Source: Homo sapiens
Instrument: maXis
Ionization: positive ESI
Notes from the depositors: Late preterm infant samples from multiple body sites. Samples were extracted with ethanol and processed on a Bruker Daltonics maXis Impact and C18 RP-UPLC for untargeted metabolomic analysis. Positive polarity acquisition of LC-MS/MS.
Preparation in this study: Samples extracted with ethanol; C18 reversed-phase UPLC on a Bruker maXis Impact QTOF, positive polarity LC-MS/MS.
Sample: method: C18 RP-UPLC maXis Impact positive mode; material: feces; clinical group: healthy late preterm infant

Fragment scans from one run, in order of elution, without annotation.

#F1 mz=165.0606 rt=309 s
77.0429 8
84.9639 3
95.0526 10
105.0387 38
106.0431 6
111.0484 9
121.0338 100
122.0368 6
165.0598 11

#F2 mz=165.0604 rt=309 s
77.0414 19
84.9626 8
91.0571 4
95.0541 20
105.0395 46
106.0410 6
111.0487 6
120.0852 4
121.0341 100
122.0364 9
165.0620 10

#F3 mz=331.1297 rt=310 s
105.0373 26
121.0328 71
122.0362 7
149.0652 100
150.0691 6
157.0807 4
165.0608 71
166.0642 8
283.1914 6
311.1872 10

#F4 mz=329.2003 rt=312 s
81.0711 4
95.0898 8
105.0378 32
107.0906 10
121.0326 12
121.1044 9
125.0999 6
133.1052 5
149.0650 100
149.1021 4
155.1110 4
157.0838 7
165.0602 16
186.0852 5
211.0947 7
283.1915 11
311.1842 18
312.1891 4

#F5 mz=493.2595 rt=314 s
105.0366 3
109.1056 4
133.1076 4
171.1082 4
189.1193 5
227.1339 7
245.1493 7
249.1190 46
250.1216 8
267.1304 7
283.1653 3
305.1468 22
306.1510 4
309.1721 6
473.2781 3
491.2793 15
491.3159 12
493.2604 100

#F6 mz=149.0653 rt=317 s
77.0426 18
91.0610 3
95.0530 38
96.0565 3
105.0389 100
106.0443 8
149.0635 13

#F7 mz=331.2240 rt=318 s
81.0736 6
83.0901 6
97.1049 16
105.0376 26
107.0886 10
109.1054 4
123.0843 6
125.1001 21
135.0865 4
147.1225 4
149.0656 100
150.0677 11
153.0949 7
155.1121 3
165.0598 8
171.1075 10
189.1196 15
211.0928 3

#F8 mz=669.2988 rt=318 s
169.1075 10
227.1524 18
228.1558 5
287.1744 7
337.1160 6
337.2135 5
353.1128 5
353.2057 13
369.1809 5
429.2050 9
489.2289 13
490.2307 4
549.2513 27
550.2558 8
609.2736 58
610.2783 20
667.3602 4
669.2977 100

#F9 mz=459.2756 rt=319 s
105.0393 17
107.0909 33
109.1047 40
123.1204 17
125.1006 48
133.1064 51
149.0668 67
150.0688 18
151.1175 62
163.0812 25
189.1198 34
227.1364 42
233.0902 28
245.1484 25
253.1526 100
255.1666 21
271.1636 27
273.1761 21

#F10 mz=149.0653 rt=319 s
77.0424 29
78.0423 4
95.0530 39
105.0387 100
106.0434 8
149.0661 20

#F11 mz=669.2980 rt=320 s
169.1072 11
170.1111 4
227.1503 26
228.1559 5
287.1745 6
337.1178 6
353.2050 4
369.1815 7
429.2005 6
489.2280 16
490.2321 5
549.2505 29
550.2563 9
609.2736 54
610.2791 21
611.2806 5
667.3379 5
669.2982 100

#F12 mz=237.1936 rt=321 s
77.0432 7
81.0737 12
91.0530 5
93.0715 5
95.0523 12
95.0898 5
105.0380 100
105.0740 6
107.0886 5
119.0898 4
121.1043 5
127.1152 6
133.1073 9
151.1195 4
163.0825 29

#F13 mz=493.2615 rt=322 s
123.1210 7
125.0653 8
135.0815 8
145.1056 8
149.0644 10
151.0787 7
161.1029 11
183.1072 7
227.1364 10
233.0902 8
249.1209 9
249.1537 8
490.2613 7
490.3071 11
491.2474 18
491.2808 30
491.3140 29
493.2603 100

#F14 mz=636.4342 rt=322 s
84.0473 4
126.0595 61
138.0609 29
144.0711 6
159.1225 5
168.0713 20
186.0837 23
204.0944 100
205.0986 9
227.1359 6
337.1160 12
365.1473 4
397.3243 13
398.3294 5
415.2581 4
437.2239 4
633.3782 6
634.3837 4

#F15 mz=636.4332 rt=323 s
84.0476 5
126.0597 53
138.0605 24
144.0715 8
167.0753 4
168.0725 13
186.0831 17
204.0947 100
205.0990 9
222.1044 4
227.1349 8
319.2005 4
323.1993 3
337.1189 8
397.3251 4
399.3433 4
633.3809 7

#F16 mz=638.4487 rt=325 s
121.1049 4
126.0598 56
138.0601 24
144.0716 10
168.0723 19
186.0827 20
189.1203 6
204.0946 100
205.0978 7
227.1391 6
337.1181 5
391.2224 4
397.3230 4
399.3412 10
437.2314 4
635.3442 5
635.3971 8
636.4030 5

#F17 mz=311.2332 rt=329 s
79.0595 5
91.0578 6
93.0738 10
95.0887 9
105.0380 45
107.0890 6
109.1059 9
119.0527 12
119.0894 8
123.0837 6
125.1016 7
147.0489 10
149.0654 100
149.1024 8
150.0699 5
151.1183 10
275.2106 6
309.1867 6

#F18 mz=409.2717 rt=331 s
83.0512 3
99.0488 4
105.0726 3
125.0658 3
125.0999 3
133.1054 4
145.1092 3
147.1226 3
149.0996 3
191.1140 3
205.1298 4
223.1406 3
229.0869 3
263.0962 3
269.1455 4
351.1756 3
407.2555 14
409.2719 100

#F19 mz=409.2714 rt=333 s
95.0852 6
107.0907 7
121.1031 6
123.0831 5
125.1034 6
131.0907 6
135.1240 5
137.1022 5
139.0794 6
145.1054 5
149.0668 5
189.1693 5
243.0975 5
245.0576 5
257.0534 7
407.2268 12
407.2607 16
409.2718 100

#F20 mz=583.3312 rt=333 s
125.0994 6
157.0930 3
189.1210 6
211.1040 4
227.1372 8
267.1638 7
337.1190 10
337.1741 3
338.1238 3
373.2396 3
395.2190 19
409.2343 7
423.2125 6
437.2387 3
580.3798 7
581.3211 13
581.3499 12
583.3320 100

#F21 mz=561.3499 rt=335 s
111.0853 27
125.1003 40
153.0983 30
171.1095 32
184.0793 22
189.1191 33
213.1205 56
227.1346 61
231.1295 23
245.1487 32
261.1185 43
279.1659 39
307.1075 100
321.1805 16
351.2270 17
355.2234 20
373.2379 25
559.3447 88

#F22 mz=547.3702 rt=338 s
97.1038 16
125.1012 54
153.0948 12
171.1078 30
189.1199 46
217.1512 21
227.1363 24
233.0869 27
245.1469 33
337.1179 100
338.1211 21
359.2589 21
369.2440 16
387.2525 54
388.2554 16
529.3505 16
545.3286 15
545.3701 46

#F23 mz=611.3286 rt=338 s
125.1022 2
171.1065 1
189.1175 1
197.0846 3
211.1026 6
212.1029 1
213.1216 2
227.1368 3
401.2319 2
415.2480 1
423.2154 19
424.2186 4
425.2235 1
437.2296 10
438.2323 2
608.3626 1
609.3472 3
611.3278 100

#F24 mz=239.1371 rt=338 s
95.0529 11
105.0382 100
106.0399 4
163.0820 23

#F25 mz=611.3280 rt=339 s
125.1010 2
171.1072 1
189.1220 1
197.0872 2
211.1026 5
213.1206 2
227.1360 4
263.0906 1
337.1172 1
401.2335 2
415.2481 2
423.2142 20
424.2199 4
437.2308 11
438.2350 2
608.3400 1
609.3417 3
611.3283 100

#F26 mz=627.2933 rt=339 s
213.1213 16
227.1376 43
245.0815 7
263.0909 20
301.1077 9
401.1624 8
439.1841 50
440.1838 9
453.2007 24
454.2011 10
457.1933 40
458.1948 10
471.2061 13
624.0632 15
624.3383 7
625.2742 9
625.3499 20
627.2937 100

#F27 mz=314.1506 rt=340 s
95.0901 3
105.0381 40
149.0654 100
150.0694 13
231.0633 4
245.0797 6
263.0895 4

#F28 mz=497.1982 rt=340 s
125.1027 1
133.0896 1
141.0957 1
150.0666 1
153.0962 1
157.0898 2
183.1104 1
233.0875 23
234.0905 3
261.1231 3
263.0873 1
305.1102 2
381.1088 21
382.1141 8
494.2694 1
495.2785 2
495.3196 2
497.1975 100

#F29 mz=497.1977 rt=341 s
149.0637 1
157.0916 1
233.0878 31
234.0913 4
261.1210 2
305.1145 1
381.1095 25
382.1131 7
495.3118 2
497.1982 100

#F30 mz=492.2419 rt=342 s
105.0376 12
125.1015 3
149.0286 9
149.0651 100
150.0692 12
163.0821 8
193.0924 7
233.0869 26
261.1212 4
277.0780 3
381.1089 36
489.2625 4
489.2993 9

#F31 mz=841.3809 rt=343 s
221.1423 2
261.1733 1
279.1842 6
339.2078 6
340.2127 2
399.2363 2
541.2606 2
601.2830 3
613.3150 2
661.3091 6
662.3091 3
721.3323 12
722.3334 5
723.3383 1
781.3536 30
782.3618 14
783.3651 4
841.3788 100

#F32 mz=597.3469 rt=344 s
125.1007 4
171.1078 1
183.1058 2
189.1202 3
211.1016 5
227.1366 5
249.1203 1
351.2327 1
387.2515 4
409.2360 19
410.2387 4
413.2302 2
415.2499 1
437.2321 9
438.2338 2
594.3629 1
595.3662 14
597.3475 100

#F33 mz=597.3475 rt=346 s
125.1004 4
171.1055 3
189.1192 4
211.1035 5
227.1385 12
245.1500 4
319.1574 4
337.1156 3
351.2266 3
369.2106 3
371.2255 5
395.2220 3
409.2354 21
410.2396 4
437.2296 7
594.3523 5
595.3640 45
597.3477 100

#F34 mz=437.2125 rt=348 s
107.0536 1
108.0897 1
119.0902 3
125.0992 1
133.1062 1
137.0658 1
137.1007 1
149.0670 1
149.1052 1
203.0417 1
225.0663 1
233.0788 1
241.0851 1
249.1507 2
263.0879 1
303.1307 3
435.2895 20
437.2105 100

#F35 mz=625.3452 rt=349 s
125.1004 2
189.1196 2
211.1026 8
227.1370 5
415.2483 2
437.2318 28
438.2351 7
478.0077 2
540.0273 5
558.0365 2
622.0532 44
623.0558 12
625.3442 100

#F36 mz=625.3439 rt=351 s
189.1200 2
211.1026 9
227.1371 6
415.2485 2
437.2324 27
438.2351 5
478.0061 3
540.0270 8
558.0403 3
622.0533 65
623.0560 15
625.3444 100

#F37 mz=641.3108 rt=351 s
189.1202 6
227.1370 66
228.1394 7
245.0796 13
263.0908 25
301.1076 12
331.1981 7
335.2344 14
336.2377 6
337.1187 10
397.2424 5
415.1798 12
453.1983 85
454.2020 20
471.2074 50
472.2144 9
639.3564 13
641.3097 100

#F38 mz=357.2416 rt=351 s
83.0876 6
93.0739 8
95.0521 6
95.0875 7
99.0838 6
105.0369 50
107.0533 9
109.1045 10
121.0333 100
121.1043 7
122.0362 7
125.1021 7
154.1284 8
163.0823 83
179.0770 87
189.1251 7
247.0935 13
355.2968 15

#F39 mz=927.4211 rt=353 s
247.1538 1
305.2029 2
365.2238 4
366.2274 2
425.2470 3
426.2553 2
485.2696 1
613.3068 2
627.2963 1
687.3262 1
747.3456 4
748.3491 2
807.3702 8
808.3792 3
867.3969 24
868.3979 13
869.4006 3
927.4205 100

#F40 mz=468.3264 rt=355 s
86.0994 5
104.1115 22
125.0044 6
184.0807 100
185.0837 7
261.1209 5
285.2523 5
450.3174 5
465.2998 5
468.3276 14

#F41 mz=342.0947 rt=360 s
95.0522 7
95.0895 4
105.0375 100
106.0411 6
109.1044 4
149.0652 63
150.0685 7
150.9893 19
163.0810 10
169.0003 9
177.0058 4
194.9814 4
195.0174 11
212.9926 18
231.0022 6
239.0085 17
265.0233 4
283.0364 21

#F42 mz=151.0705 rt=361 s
77.0420 28
95.0527 35
96.0564 4
105.0391 100
106.0421 17
149.0650 19

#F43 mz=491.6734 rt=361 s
105.0374 39
106.0406 3
149.0650 63
150.0683 7
179.0081 4
197.0192 7
215.0303 11
267.0638 6
285.0742 10
334.1088 100
335.1116 12
345.0766 3
371.0940 13
389.1051 10
475.1240 29
476.1273 8

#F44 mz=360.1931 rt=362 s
79.0575 4
83.0861 4
97.1044 6
105.0371 34
106.0384 5
107.0897 5
125.1018 4
126.1036 4
127.1163 12
145.1283 5
149.0646 100
150.0678 7
163.0811 4
179.0768 4
201.1551 33
202.1585 4
217.1505 21
343.2604 9

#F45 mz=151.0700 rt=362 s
77.0421 25
95.0527 33
96.0561 4
105.0389 100
106.0419 15
149.0650 16

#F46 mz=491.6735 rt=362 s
105.0373 40
106.0410 3
149.0650 63
150.0683 7
179.0074 4
197.0187 7
215.0304 11
267.0633 7
285.0747 9
334.1085 100
335.1113 13
345.0771 4
371.0936 13
389.1050 10
475.1233 29
476.1273 8

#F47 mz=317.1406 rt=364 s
105.0377 37
106.0410 3
149.0654 100
150.0689 10

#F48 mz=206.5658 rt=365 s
56.9740 4
77.0429 22
95.0527 15
105.0397 100
106.0440 8
117.0061 5
150.9904 16
160.9981 26
162.0036 4
179.0085 44
197.0199 78
198.0238 6

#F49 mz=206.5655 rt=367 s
56.9680 6
77.0436 19
95.0537 32
105.0406 93
106.0417 8
150.9903 12
160.9989 24
179.0096 65
197.0199 100

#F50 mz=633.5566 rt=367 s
111.1216 4
125.1378 4
149.0656 100
150.0691 11
155.1132 3
155.1507 3
227.1370 4
245.2376 8
253.2654 4
263.2472 14
281.2584 21
299.2703 17
300.2721 4
315.1357 3
319.2010 4
334.1092 4
337.1192 21
338.1202 5

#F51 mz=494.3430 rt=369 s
104.1105 17
105.0372 46
106.0421 5
149.0654 75
150.0683 8
184.0806 65
197.0192 6
215.0316 13
267.0611 8
285.0737 8
334.1100 100
335.1115 17
371.0956 18
389.1060 8
475.1257 26
476.1284 14
491.3159 6
494.3422 13

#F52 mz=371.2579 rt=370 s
81.0747 14
83.0892 29
97.1054 85
105.0373 35
107.0893 34
109.1062 27
125.1007 100
127.1171 29
135.0871 15
149.0657 65
171.1086 35
189.1205 41
215.0319 13
227.0686 21
245.0791 59
263.0910 52
319.1165 14
371.2586 39

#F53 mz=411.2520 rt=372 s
81.0744 5
105.0373 21
125.0995 5
135.1234 5
147.1213 8
149.0653 16
153.0972 7
171.1256 7
197.0208 7
245.0602 6
267.0567 5
285.0840 9
409.2681 6
411.2530 100

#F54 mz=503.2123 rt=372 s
105.0381 15
149.0658 100
150.0694 12
193.0952 5
282.0939 6

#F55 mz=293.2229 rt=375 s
91.0595 9
93.0731 10
95.0529 62
95.0899 7
105.0398 7
107.0886 8
109.0691 12
109.1067 8
119.0906 11
121.0691 12
123.0854 8
145.1065 11
149.1008 10
151.1185 64
163.1170 17
165.1337 18
223.1424 8
293.2220 100

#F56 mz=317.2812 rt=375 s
105.0378 39
149.0657 100
150.0690 11

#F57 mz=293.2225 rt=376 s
81.0739 9
93.0738 12
95.0526 28
95.0906 7
105.0735 7
107.0525 10
107.0899 7
119.0893 8
121.0702 7
131.0892 7
149.1023 8
151.1177 100
152.1209 10
163.1188 6
165.1348 11
197.0207 7
215.0309 14
293.2220 80

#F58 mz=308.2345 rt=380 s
81.0744 4
93.0739 7
95.0898 5
97.1047 7
107.0915 8
111.0464 5
122.0640 5
125.0975 4
136.0844 4
164.1133 99
165.1204 8
178.1300 10
192.1461 100
193.1495 11
262.2270 8
290.2207 11
291.2311 4
293.2214 7

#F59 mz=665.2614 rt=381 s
337.1176 65
338.1207 13
351.1340 100
352.1370 21

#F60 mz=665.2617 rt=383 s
337.1177 78
338.1219 16
351.1339 100
352.1371 26

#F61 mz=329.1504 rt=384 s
105.0376 27
119.0535 39
120.0561 4
149.0653 100
150.0688 9
163.0821 55
164.0855 5

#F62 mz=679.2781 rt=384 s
337.1173 55
338.1216 13
351.1350 58
352.1395 10
363.2269 3
365.1494 100
366.1535 22
677.3829 13

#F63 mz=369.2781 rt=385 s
81.0369 25
81.0741 16
93.0732 12
95.0528 26
95.0893 17
107.0900 17
109.1059 13
125.0997 12
133.1067 24
135.1223 12
147.1228 18
149.1384 12
151.1179 100
161.1378 13
165.1338 27
193.1307 18
249.2324 15
277.2282 54

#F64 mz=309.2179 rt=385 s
81.0372 3
123.0490 14
179.1135 5
193.1299 100
194.1334 15

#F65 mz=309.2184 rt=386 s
91.0567 4
105.0401 4
107.0893 4
109.1057 4
121.0681 4
123.0486 15
125.1000 4
131.0899 4
135.0859 4
149.0657 5
151.1186 5
165.0974 87
166.1001 6
179.1133 8
193.1299 100
194.1315 12
263.2136 6
291.2084 5

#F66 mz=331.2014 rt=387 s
105.0376 35
119.0549 3
149.0657 100
150.0701 10
163.0826 4
331.2032 6

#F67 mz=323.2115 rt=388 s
109.0097 10
137.0051 100
138.0081 3
155.0168 14
211.0817 4

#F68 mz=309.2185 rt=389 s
105.0381 5
135.0861 3
151.1179 5
165.0975 100
166.1015 9
179.1131 13
193.1297 11
245.1988 4
263.2097 4
291.2051 4

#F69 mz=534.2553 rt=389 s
105.0362 6
149.0654 100
150.0692 9
193.0930 11

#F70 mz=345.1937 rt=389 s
91.0571 5
93.0739 5
95.0906 4
105.0384 87
106.0398 5
109.1058 4
149.0646 4
163.0814 100
164.0874 12
215.0352 4
228.9890 4
233.0673 9
289.1288 24
345.1945 69

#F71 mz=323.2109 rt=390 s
109.0095 14
137.0053 100
155.0165 12
211.0808 5

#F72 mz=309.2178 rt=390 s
79.0582 4
95.0914 4
105.0363 6
109.1071 5
123.0506 9
135.0869 6
149.0647 11
151.1170 8
165.0970 100
166.1003 9
177.1347 4
179.1142 22
184.0799 7
192.1483 7
193.1299 25
215.0309 6
263.2144 4
291.2073 4

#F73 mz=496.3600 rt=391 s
86.1003 6
104.1112 24
125.0048 7
184.0806 100
185.0837 6
313.2861 5
478.3492 4
496.3600 18

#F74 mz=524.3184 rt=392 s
81.0747 4
109.1058 4
125.1025 6
133.1086 5
135.1247 7
149.0648 8
155.1138 4
167.1129 4
173.0282 5
184.0801 16
247.2512 4
265.2656 4
339.3035 100
340.3078 33
341.3106 4
352.3034 4
521.3371 6
522.3309 9
